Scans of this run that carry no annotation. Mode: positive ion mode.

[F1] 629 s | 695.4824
1) 117.0897 , 100
2) 123.0415 , 86
3) 197.0768 , 69
4) 389.2511 , 93
5) 424.2690 , 74
6) 438.2855 , 86
7) 447.2914 , 83
8) 453.2889 , 79
9) 621.4117 , 74
10) 679.4556 , 66

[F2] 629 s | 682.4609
1) 117.0898 , 2
2) 123.0404 , 3
3) 197.0762 , 2
4) 329.1543 , 2
5) 447.2891 , 3
6) 460.2988 , 2
7) 678.9377 , 4
8) 679.4455 , 3
9) 680.9601 , 2
10) 682.4584 , 100

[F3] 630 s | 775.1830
1) 117.0901 , 2
2) 123.0411 , 2
3) 133.0856 , 2
4) 175.1316 , 1
5) 197.0773 , 1
6) 454.2810 , 1
7) 467.3045 , 1
8) 512.3171 , 1
9) 737.4952 , 1
10) 775.1829 , 100

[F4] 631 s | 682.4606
1) 123.0413 , 3
2) 137.0569 , 2
3) 375.2345 , 2
4) 409.2650 , 2
5) 431.2764 , 2
6) 433.2757 , 2
7) 438.2841 , 2
8) 447.2903 , 2
9) 679.4528 , 3
10) 682.4595 , 100

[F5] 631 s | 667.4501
1) 117.0915 , 3
2) 123.0417 , 3
3) 175.1329 , 3
4) 389.2473 , 3
5) 438.2853 , 3
6) 447.2914 , 4
7) 505.3326 , 3
8) 563.3770 , 3
9) 621.4128 , 3
10) 667.4496 , 100

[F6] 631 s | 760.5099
1) 89.0599 , 1
2) 117.0907 , 1
3) 123.0411 , 2
4) 133.0856 , 2
5) 329.1551 , 1
6) 403.2428 , 1
7) 447.2884 , 1
8) 519.3288 , 1
9) 737.4980 , 2
10) 760.5075 , 100

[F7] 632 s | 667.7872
1) 380.2453 , 2
2) 389.2505 , 3
3) 409.2646 , 3
4) 438.2854 , 3
5) 447.2937 , 4
6) 467.3064 , 3
7) 496.3307 , 2
8) 563.3732 , 2
9) 621.4183 , 3
10) 667.7853 , 100

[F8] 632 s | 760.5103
1) 117.0917 , 1
2) 123.0411 , 2
3) 389.2500 , 1
4) 409.2661 , 1
5) 438.2857 , 1
6) 490.3077 , 2
7) 519.3332 , 2
8) 621.4136 , 1
9) 679.4575 , 1
10) 760.5095 , 100

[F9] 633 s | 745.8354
1) 89.0614 , 1
2) 117.0915 , 1
3) 133.0858 , 1
4) 137.0572 , 1
5) 175.1333 , 2
6) 197.0775 , 1
7) 329.1570 , 1
8) 468.2965 , 1
9) 621.4235 , 1
10) 745.8339 , 100

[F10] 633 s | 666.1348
1) 117.0911 , 59
2) 389.2487 , 79
3) 409.2648 , 86
4) 438.2882 , 92
5) 447.2907 , 100
6) 467.3064 , 73
7) 496.3276 , 52
8) 505.3324 , 80
9) 563.3740 , 61
10) 621.4174 , 79

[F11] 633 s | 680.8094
1) 117.0910 , 75
2) 123.0422 , 100
3) 389.2510 , 75
4) 409.2658 , 88
5) 438.2921 , 81
6) 447.2921 , 73
7) 505.3341 , 73
8) 678.4449 , 80
9) 678.6927 , 75
10) 678.9440 , 71

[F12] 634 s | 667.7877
1) 380.2451 , 2
2) 389.2520 , 2
3) 409.2659 , 3
4) 438.2866 , 4
5) 447.2937 , 3
6) 467.3084 , 2
7) 505.3348 , 2
8) 563.3753 , 2
9) 621.4182 , 2
10) 667.7866 , 100

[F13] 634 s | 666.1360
1) 380.2449 , 55
2) 389.2502 , 63
3) 409.2669 , 72
4) 438.2868 , 66
5) 447.2941 , 100
6) 467.3076 , 65
7) 496.3284 , 69
8) 505.3341 , 72
9) 563.3766 , 60
10) 621.4175 , 65

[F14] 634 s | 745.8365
1) 117.0909 , 1
2) 123.0413 , 2
3) 133.0856 , 1
4) 438.2859 , 1
5) 439.2812 , 1
6) 447.2897 , 2
7) 468.2993 , 1
8) 497.3187 , 2
9) 737.5000 , 1
10) 745.8361 , 100

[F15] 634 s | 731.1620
1) 117.0908 , 2
2) 123.0414 , 2
3) 137.0583 , 1
4) 175.1326 , 1
5) 255.1206 , 1
6) 417.2640 , 2
7) 438.2857 , 2
8) 446.2846 , 2
9) 447.2924 , 2
10) 731.1595 , 100

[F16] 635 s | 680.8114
1) 117.0910 , 61
2) 123.0421 , 100
3) 137.0573 , 61
4) 197.0794 , 60
5) 433.2751 , 58
6) 438.2845 , 66
7) 447.2896 , 67
8) 467.3062 , 61
9) 621.4199 , 61
10) 678.4453 , 70

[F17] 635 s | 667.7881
1) 380.2459 , 2
2) 389.2523 , 3
3) 409.2663 , 2
4) 438.2884 , 3
5) 447.2939 , 3
6) 467.3081 , 2
7) 505.3348 , 2
8) 563.3760 , 2
9) 621.4182 , 2
10) 667.7881 , 100

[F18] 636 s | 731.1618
1) 117.0914 , 2
2) 175.1338 , 1
3) 195.0988 , 1
4) 417.2652 , 1
5) 447.2905 , 2
6) 496.3250 , 1
7) 504.3244 , 1
8) 505.3324 , 2
9) 621.4171 , 1
10) 731.1611 , 100

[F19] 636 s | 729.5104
1) 117.0912 , 95
2) 123.0431 , 97
3) 329.1593 , 84
4) 389.2530 , 93
5) 446.2858 , 93
6) 447.2896 , 100
7) 505.3322 , 88
8) 563.3744 , 99
9) 726.2257 , 81
10) 727.6263 , 97

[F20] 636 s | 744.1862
1) 117.0910 , 75
2) 123.0417 , 100
3) 181.0829 , 72
4) 391.2306 , 77
5) 438.2891 , 66
6) 439.2778 , 70
7) 447.2930 , 72
8) 467.3088 , 75
9) 737.5051 , 72
10) 740.4871 , 68

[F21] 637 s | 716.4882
1) 117.0914 , 2
2) 123.0418 , 3
3) 197.0788 , 2
4) 209.0790 , 2
5) 237.1103 , 2
6) 329.1582 , 2
7) 424.2706 , 2
8) 667.7877 , 3
9) 714.9664 , 3
10) 716.4865 , 100

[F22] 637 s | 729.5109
1) 123.0420 , 93
2) 417.2644 , 82
3) 438.2908 , 80
4) 446.2829 , 82
5) 447.2961 , 85
6) 467.3071 , 83
7) 475.3076 , 89
8) 504.3311 , 70
9) 679.4638 , 71
10) 727.6200 , 100

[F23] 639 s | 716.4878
1) 123.0425 , 3
2) 329.1582 , 1
3) 395.2540 , 1
4) 409.2650 , 2
5) 424.2721 , 2
6) 447.2947 , 1
7) 453.2953 , 1
8) 482.3140 , 1
9) 667.7897 , 2
10) 716.4873 , 100

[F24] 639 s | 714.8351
1) 123.0421 , 100
2) 389.2521 , 60
3) 419.2595 , 57
4) 424.2725 , 62
5) 447.2968 , 65
6) 467.3099 , 79
7) 505.3359 , 67
8) 667.4608 , 72
9) 667.7864 , 65
10) 709.4753 , 60

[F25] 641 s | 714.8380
1) 117.0931 , 65
2) 175.1333 , 61
3) 424.2729 , 72
4) 438.2910 , 69
5) 447.2953 , 74
6) 453.2946 , 100
7) 482.3175 , 64
8) 621.4210 , 64
9) 667.7895 , 63
10) 679.4644 , 70

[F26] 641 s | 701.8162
1) 123.0429 , 4
2) 137.0585 , 3
3) 195.0998 , 2
4) 197.0786 , 3
5) 209.0803 , 2
6) 255.1237 , 2
7) 329.1602 , 3
8) 679.4633 , 2
9) 699.6276 , 3
10) 701.8140 , 100

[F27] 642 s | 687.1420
1) 123.0433 , 4
2) 195.1007 , 3
3) 255.1228 , 3
4) 329.1591 , 4
5) 447.2978 , 4
6) 467.3109 , 4
7) 505.3406 , 3
8) 685.4352 , 4
9) 685.5830 , 3
10) 687.1407 , 100

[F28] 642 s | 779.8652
1) 117.0924 , 2
2) 133.0872 , 2
3) 175.1351 , 1
4) 177.1145 , 1
5) 197.0821 , 1
6) 209.0811 , 1
7) 461.2945 , 1
8) 519.3373 , 2
9) 548.3596 , 1
10) 779.8658 , 100

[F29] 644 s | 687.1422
1) 123.0433 , 2
2) 389.2552 , 2
3) 409.2713 , 3
4) 438.2909 , 2
5) 447.2985 , 2
6) 467.3109 , 3
7) 496.3334 , 2
8) 621.4271 , 2
9) 679.4651 , 3
10) 687.1409 , 100

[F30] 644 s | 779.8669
1) 117.0920 , 2
2) 123.0431 , 1
3) 175.1356 , 1
4) 177.1152 , 1
5) 233.1783 , 1
6) 403.2534 , 1
7) 447.2950 , 1
8) 461.2921 , 1
9) 505.3398 , 1
10) 779.8669 , 100

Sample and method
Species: Mus musculus
Mass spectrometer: maXis
Preparation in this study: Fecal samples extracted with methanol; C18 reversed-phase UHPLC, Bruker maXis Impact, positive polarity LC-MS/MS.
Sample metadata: material: feces; method: C18 RP-UHPLC, positive mode, maXis Impact; extract: methanol
Dataset: SEED Mouse Fecal
Accession: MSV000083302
